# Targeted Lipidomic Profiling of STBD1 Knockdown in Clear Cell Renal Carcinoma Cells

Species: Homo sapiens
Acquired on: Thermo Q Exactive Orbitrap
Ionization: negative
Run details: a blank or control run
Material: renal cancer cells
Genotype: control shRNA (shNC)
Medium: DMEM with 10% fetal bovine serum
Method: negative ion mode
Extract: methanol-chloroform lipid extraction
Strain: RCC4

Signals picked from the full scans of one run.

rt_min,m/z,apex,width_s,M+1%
9.19,225.9597,2.2e4,13,-
9.19,272.2313,2.1e4,21,-
9.19,702.5414,2.0e4,15,-
9.19,489.2777,1.7e4,13,-
9.19,379.2690,1.3e4,10,-
9.22,702.5084,1.0e5,10,57
9.22,994.4620,7.6e4,10,49
9.22,948.5466,4.9e4,12,-
9.22,1062.4495,4.5e4,7,-
9.22,204.9399,3.5e4,26,-
9.22,862.5601,3.3e4,8,-
9.22,983.5142,3.1e4,10,-
9.22,421.2268,2.9e4,20,-
9.22,493.2422,2.7e4,24,-
9.22,255.8221,2.7e4,20,-
9.22,378.1535,2.4e4,24,-
9.22,279.8566,2.3e4,24,-
9.22,512.1665,2.1e4,16,-
9.22,373.2233,2.0e4,21,-
9.22,502.1376,1.9e4,21,-
9.22,269.1549,1.8e4,18,-
9.25,780.4718,9.6e4,8,49
9.25,848.4594,8.9e4,8,-
9.25,834.5278,6.9e4,8,40
9.25,752.5230,6.4e4,7,58
9.25,916.4473,5.1e4,8,-
9.25,852.4705,5.0e4,10,-
9.25,740.4858,4.5e4,13,48
9.25,920.4582,4.1e4,8,-
9.25,210.9493,3.6e4,23,-
9.25,271.1915,3.2e4,33,-
9.25,213.1492,3.0e4,21,-
9.25,207.1385,2.3e4,16,-
9.25,253.9547,1.2e4,10,-
9.27,934.6465,1.1e5,8,-
9.27,806.4867,7.6e4,11,75
9.27,874.4743,6.0e4,8,46
9.27,1020.4788,5.4e4,8,-
9.27,946.5794,5.0e4,8,46
9.27,942.4590,4.1e4,8,49
9.27,229.9203,3.5e4,16,-
9.27,906.5832,3.2e4,13,-
9.27,243.9529,3.1e4,11,-
9.27,394.8912,2.8e4,8,-
9.27,269.1759,2.7e4,20,-
9.27,207.8362,2.6e4,23,-
9.30,219.8450,6.9e4,28,-
9.30,1088.4669,3.0e4,7,-
9.30,473.3064,2.9e4,28,-
9.30,471.3327,2.1e4,15,-
9.30,656.8851,1.5e4,7,-
9.33,843.5878,9.5e4,10,40
9.33,239.9490,7.9e4,18,-
9.33,520.9101,5.6e4,8,-
9.33,796.5118,5.2e4,8,56
9.33,217.8651,3.9e4,16,-
9.33,588.8983,3.2e4,23,-
9.33,514.8933,2.8e4,18,-
9.33,582.8812,2.5e4,8,-
9.33,205.8392,2.5e4,20,-
9.33,270.2156,2.3e4,23,-
9.33,910.5206,2.2e4,6,-
9.33,241.1081,2.1e4,13,-
9.33,227.1650,2.0e4,21,-
9.33,294.9532,1.7e4,7,-
9.33,257.8191,1.6e4,7,-
9.33,213.0766,1.4e4,7,-
9.36,957.5694,1.0e5,8,47
9.36,384.9354,8.5e4,24,-
9.36,856.5672,6.3e4,8,-
9.36,452.9229,5.9e4,26,-
9.36,221.8421,4.9e4,26,-
9.36,306.9192,4.4e4,24,-
9.36,225.8969,4.1e4,15,-
9.36,911.5737,4.0e4,10,-
9.36,1118.4977,3.8e4,6,-
9.36,1093.5426,3.5e4,10,-
9.36,842.5323,3.4e4,8,-
9.36,446.9061,3.2e4,20,-
9.36,442.8943,2.7e4,24,-
9.36,374.9067,2.6e4,23,-
9.36,265.8508,2.6e4,20,-
9.36,371.9009,2.1e4,18,-
9.36,201.9403,1.8e4,23,-
9.39,762.5297,6.6e4,10,58
9.39,836.5180,6.3e4,6,-
9.39,1050.5083,6.2e4,8,-
9.39,378.9185,6.0e4,31,-
9.39,1025.5563,4.4e4,11,-
9.39,948.5952,4.1e4,8,-
9.39,770.5312,4.0e4,6,-
9.39,1016.5828,2.7e4,6,-
9.39,230.9555,2.1e4,13,-
9.39,283.2642,2.0e4,8,-
9.41,768.5323,1.0e5,8,-
9.41,674.5119,7.7e4,8,-
9.41,793.5190,4.6e4,8,-
9.44,1076.5251,9.9e4,23,66
9.44,766.5010,7.6e4,6,-
9.44,818.5312,7.3e4,10,-
9.44,1539.1404,5.2e4,8,-
9.44,846.5054,4.4e4,16,-
9.44,1144.5140,4.2e4,6,-
9.44,815.5997,2.8e4,10,-
9.47,935.5366,6.3e4,10,-
9.47,339.2329,5.2e4,26,-
9.49,1570.1047,9.7e4,7,66
9.49,201.1446,9.7e4,15,-
9.49,1700.1283,9.5e4,8,92
9.49,918.5546,9.2e4,10,-
9.49,998.5092,6.1e4,23,-
9.49,1070.5081,5.9e4,19,-
9.49,283.1915,5.6e4,36,-
9.49,995.5045,4.7e4,10,-
9.49,201.1491,4.2e4,33,-
9.49,1063.4918,3.9e4,18,-
9.52,843.5371,7.4e4,13,-
9.52,1002.5208,6.8e4,21,65
9.52,1551.1230,6.7e4,6,-
9.52,926.5145,3.8e4,8,-
9.55,934.5333,1.1e5,15,-
9.55,581.8946,8.5e4,6,-
9.55,1658.1572,7.8e4,10,102
9.55,626.5368,7.4e4,6,-
9.55,624.5209,6.6e4,6,-
9.55,922.5785,5.9e4,8,-
9.55,249.9704,5.2e4,16,-
9.58,616.4311,7.6e4,7,-
9.58,1616.1822,6.0e4,8,-
9.58,257.1757,5.4e4,44,-
9.58,221.0243,5.4e4,29,-
9.58,1574.1396,4.3e4,6,-
9.58,213.1128,4.1e4,59,-
9.58,228.1601,4.0e4,19,-
9.58,238.8913,3.7e4,16,-
9.58,247.1186,3.7e4,109,-
9.58,211.0972,3.1e4,39,-
9.60,956.5368,8.1e4,19,78
9.60,1726.1425,6.2e4,11,-
9.60,830.5106,5.4e4,6,-
9.60,1685.1714,5.2e4,5,-
9.60,233.1028,4.0e4,10,-
9.63,891.5890,7.8e4,6,-
9.63,700.5272,7.7e4,15,42
9.63,1028.5364,5.7e4,13,-
9.63,960.5483,5.1e4,13,-
9.63,1096.5238,5.0e4,11,-
9.63,227.1286,4.7e4,45,-
9.63,1170.5282,4.2e4,15,-
9.63,948.5940,4.1e4,8,-
9.65,815.5643,7.1e4,18,-
9.65,847.5840,6.7e4,16,49
9.65,884.5040,6.1e4,8,-
9.65,865.5904,6.0e4,16,-
9.65,607.5537,4.4e4,6,-
9.65,253.4049,3.1e4,7,-
9.65,933.5787,3.1e4,15,-
9.65,491.3596,2.7e4,23,-
9.65,1066.4959,2.5e4,8,-
9.65,828.5756,2.4e4,11,-
9.68,256.9550,9.2e4,16,-
9.68,361.1634,7.3e4,50,-
9.68,1025.5259,4.8e4,10,66
9.68,225.8969,4.6e4,23,-
9.68,1092.5095,3.3e4,12,-
9.68,244.6584,3.3e4,15,-
9.68,241.9462,2.8e4,23,-
9.68,1238.5177,2.8e4,6,-
9.68,782.6377,1.7e4,8,-
9.71,776.5819,7.9e4,11,-
9.71,1102.5403,7.4e4,16,54
9.71,889.5490,5.7e4,13,-
9.71,864.6334,4.2e4,10,-
9.71,1144.5130,3.2e4,12,-
9.71,842.5898,3.1e4,13,-
9.71,790.5879,2.6e4,7,-
9.71,945.5699,2.4e4,8,-
9.71,253.1808,1.3e4,33,-
9.74,818.5699,9.9e4,6,-
9.74,792.5180,9.0e4,13,56
9.74,792.5796,8.8e4,7,-
9.74,860.5039,3.8e4,12,-
9.74,600.4952,3.7e4,7,-
9.74,754.5406,2.9e4,10,-
9.74,493.2420,2.6e4,8,-
9.74,1570.1041,2.3e4,16,-
9.74,238.9316,1.9e4,7,-
9.76,988.4734,6.8e4,8,-
9.76,862.5965,3.4e4,10,-
9.76,344.1357,2.5e4,28,-
9.79,774.4827,9.3e4,8,47
9.79,842.4684,5.7e4,15,52
9.79,910.4577,3.6e4,8,-
9.79,378.1536,3.0e4,15,-
9.79,691.3010,3.0e4,10,-
9.82,914.4692,4.5e4,15,-
9.82,1502.1173,3.3e4,10,89
9.82,331.1768,2.0e4,10,-
9.82,812.5779,1.8e4,13,-
9.82,269.1395,1.7e4,31,-
9.82,239.1650,1.4e4,34,-
9.84,824.4996,6.8e4,8,64
9.84,762.5393,6.5e4,11,-
9.84,752.5499,6.3e4,8,-
9.84,1506.8652,4.5e4,6,-
9.84,201.0764,3.8e4,41,-
9.84,894.4880,3.6e4,13,-
9.84,964.4849,3.1e4,8,-
9.84,289.8856,2.8e4,65,-
9.84,890.4707,2.2e4,18,-
9.84,239.0924,1.6e4,15,-
9.84,214.1446,1.6e4,44,-
9.87,940.4838,8.9e4,11,44
9.87,1486.0850,6.9e4,8,106
9.87,1508.0677,6.6e4,6,100
9.87,1576.0536,3.9e4,6,-
9.87,248.9844,3.7e4,44,-
9.87,1528.1328,3.0e4,8,-
9.87,963.4878,3.0e4,15,-
9.87,1001.4540,2.9e4,13,-
9.87,996.5163,2.6e4,7,-
9.87,229.1806,2.5e4,33,-
9.87,257.1392,2.2e4,18,-
9.87,457.3168,1.3e4,8,-
9.90,872.4981,9.0e4,11,54
9.90,827.5179,8.5e4,10,41
9.90,936.4731,8.4e4,11,51
9.90,1082.4757,7.1e4,11,60
9.90,1008.4712,5.8e4,11,-
9.90,1150.4643,4.8e4,15,-
9.90,895.5023,4.8e4,8,76
9.90,712.5286,4.8e4,18,49
9.90,285.2072,4.3e4,75,-
9.90,924.5062,4.0e4,8,-
9.90,862.4941,3.6e4,7,-
9.90,1072.4456,3.4e4,10,-
9.90,840.5128,3.3e4,11,-
9.90,248.7796,3.3e4,7,-
9.90,1144.4455,3.2e4,7,-
9.90,1076.4594,3.0e4,16,-
9.90,209.0817,2.0e4,15,-
9.93,903.5968,8.9e4,10,69
9.93,1397.7903,6.0e4,7,-
9.93,1004.4597,4.8e4,18,56
9.93,213.0765,2.4e4,29,-
9.93,257.8191,2.3e4,28,-
9.93,1218.4505,2.3e4,15,-
9.93,299.9192,1.8e4,11,-
9.93,200.9396,1.4e4,28,-
9.96,727.5474,3.2e4,10,-
9.96,802.5964,2.6e4,24,-
9.96,1140.4346,2.1e4,10,-
9.96,283.2280,1.7e4,23,-
9.98,864.6126,1.1e5,13,44
9.98,538.5202,1.0e5,7,-
9.98,581.5265,1.0e5,7,-
9.98,623.5369,9.9e4,7,-
9.98,943.7407,8.9e4,8,63
9.98,829.7631,7.9e4,6,54
9.98,673.4140,7.1e4,5,-
9.98,819.7340,6.9e4,6,-
9.98,571.4983,4.2e4,7,-
9.98,846.7535,4.0e4,8,-
9.98,688.5287,2.9e4,8,-
9.98,828.5757,2.7e4,26,-
9.98,499.3640,2.4e4,42,-
9.98,932.6010,2.1e4,10,-
9.98,898.5399,2.1e4,15,-
9.98,299.0022,1.6e4,29,-
9.98,333.1353,1.6e4,15,-
9.98,272.2314,1.6e4,55,-
9.98,646.8569,1.6e4,23,-
10.01,738.5442,4.0e4,8,46
10.01,906.6228,2.9e4,10,-
10.01,471.3328,1.5e4,19,-
10.01,966.5267,1.5e4,10,-
10.04,832.5047,8.5e4,8,53
10.04,830.5549,4.4e4,15,44
10.04,794.5484,2.4e4,10,-
10.04,837.5434,2.4e4,25,-
10.04,315.8335,2.2e4,29,-
10.04,840.5759,2.0e4,18,-
10.04,485.3486,1.7e4,83,-
10.04,993.5870,1.6e4,13,-
10.04,507.8759,1.3e4,7,-
10.04,512.8781,1.3e4,19,-
10.06,792.5796,7.7e4,10,49
10.06,1046.4940,6.7e4,7,-
10.06,924.5952,6.6e4,28,63
10.06,900.4916,4.4e4,8,72
10.06,968.4770,3.8e4,8,-
10.06,812.6556,3.7e4,8,-
10.06,810.6570,2.1e4,10,-
10.06,701.5122,2.0e4,10,-
10.06,1023.5576,2.0e4,15,-
10.06,780.5570,1.9e4,15,-
10.06,436.8772,1.8e4,21,-
10.06,995.4943,1.5e4,8,-
10.06,208.0974,1.4e4,28,-
10.06,432.8655,1.4e4,13,-
10.09,856.5685,7.1e4,15,57
10.09,882.6230,5.1e4,28,72
10.09,924.5561,4.4e4,11,54
10.09,944.5365,2.9e4,13,-
10.09,992.5399,2.3e4,8,-
10.09,231.9173,2.2e4,93,-
10.09,844.7232,1.7e4,7,-
10.09,345.1920,1.5e4,15,-
10.09,222.8779,1.4e4,16,-
10.09,225.9599,1.1e4,15,-
10.12,1261.8158,8.3e4,7,-
10.12,954.5665,6.6e4,13,41
10.12,792.5185,5.2e4,8,40
10.12,838.5962,4.7e4,10,49
10.12,992.5837,2.7e4,13,-
10.12,656.8853,2.5e4,23,-
10.12,1090.5416,2.2e4,10,-
10.12,205.8393,2.0e4,75,-
10.12,376.9037,1.8e4,23,-
10.14,814.5969,1.1e5,21,48
10.14,842.5956,1.0e5,7,47
10.14,912.5947,6.3e4,11,62
10.14,1534.8961,5.8e4,7,-
10.14,867.6317,5.7e4,25,-
10.14,1022.5540,4.5e4,11,-
10.14,933.5728,3.1e4,15,-
10.14,980.5816,3.0e4,13,-
10.14,808.5630,2.5e4,13,67
10.14,882.5838,2.0e4,36,-
10.14,650.8681,2.0e4,21,-
10.14,504.8648,1.7e4,25,-
10.14,796.5473,1.6e4,7,-
10.14,303.1453,1.2e4,12,-
10.17,968.5426,6.1e4,15,47
10.17,613.5164,5.7e4,7,-
10.17,754.5517,4.4e4,13,43
10.17,704.5606,2.2e4,13,-
10.17,892.5290,1.8e4,34,-
10.17,1048.5701,1.8e4,8,-
10.17,327.2180,1.7e4,104,-
10.17,241.1080,1.6e4,16,-
10.17,444.8913,1.3e4,18,-
10.17,431.2590,1.3e4,16,-
10.17,536.8841,1.1e4,15,-
10.20,900.5556,1.1e5,13,47
10.20,574.4975,1.0e5,8,-
10.20,959.5839,8.8e4,8,55
10.20,1440.8953,7.9e4,7,82
10.20,1027.5718,4.6e4,7,-
10.20,822.5396,3.7e4,13,-
10.20,1036.5303,3.2e4,10,69
10.20,958.5174,2.9e4,18,51
10.20,902.5080,2.4e4,10,-
10.20,1116.4937,2.2e4,25,-
10.20,1104.5192,2.1e4,13,-
10.20,1095.5603,2.1e4,7,-
10.20,892.6422,2.1e4,13,-
10.20,1026.5036,2.0e4,18,-
10.20,572.8527,1.7e4,21,-
10.20,1018.5525,1.2e4,12,-
10.20,878.5553,1.2e4,12,-
10.23,845.5516,9.9e4,11,-
10.23,980.5215,6.3e4,13,-
10.23,913.5385,4.6e4,10,-
10.23,890.5273,2.3e4,13,-
10.23,377.2731,1.7e4,31,-
10.23,861.5396,1.6e4,20,-
10.23,267.1602,1.4e4,10,-
10.23,364.8779,1.0e4,10,-
10.25,248.9862,4.3e4,50,-
10.25,792.5540,3.6e4,10,-
10.25,1331.8192,3.4e4,7,-
10.25,974.5019,2.4e4,8,-
10.25,213.0149,2.1e4,50,-
10.25,379.2688,1.8e4,93,-
10.25,1110.4740,1.5e4,15,-
10.25,216.8793,1.2e4,20,-
10.28,802.5766,9.4e4,8,53
10.28,1237.8150,8.2e4,6,75
10.28,1176.7618,5.8e4,6,65
10.28,916.5424,4.9e4,15,63
10.28,1130.5335,4.0e4,10,-
10.28,1056.5276,1.9e4,8,-
10.28,1565.9637,1.5e4,13,-
10.28,987.5351,1.5e4,8,-
10.28,1465.9725,1.4e4,18,-
10.31,780.5685,8.4e4,16,50
10.31,884.6003,7.2e4,23,60
10.31,848.5553,7.2e4,15,47
10.31,1062.5459,6.6e4,15,53
10.31,984.5295,3.9e4,16,46
10.31,908.5992,3.4e4,11,-
10.31,1052.5188,3.0e4,15,-
10.31,988.5414,3.0e4,18,-
10.31,742.5034,2.7e4,15,-
10.31,1198.5208,2.3e4,10,-
10.31,826.5132,2.0e4,11,-
10.31,1120.5036,1.7e4,11,-
10.31,768.5900,1.2e4,15,-
10.33,836.5422,8.9e4,10,56
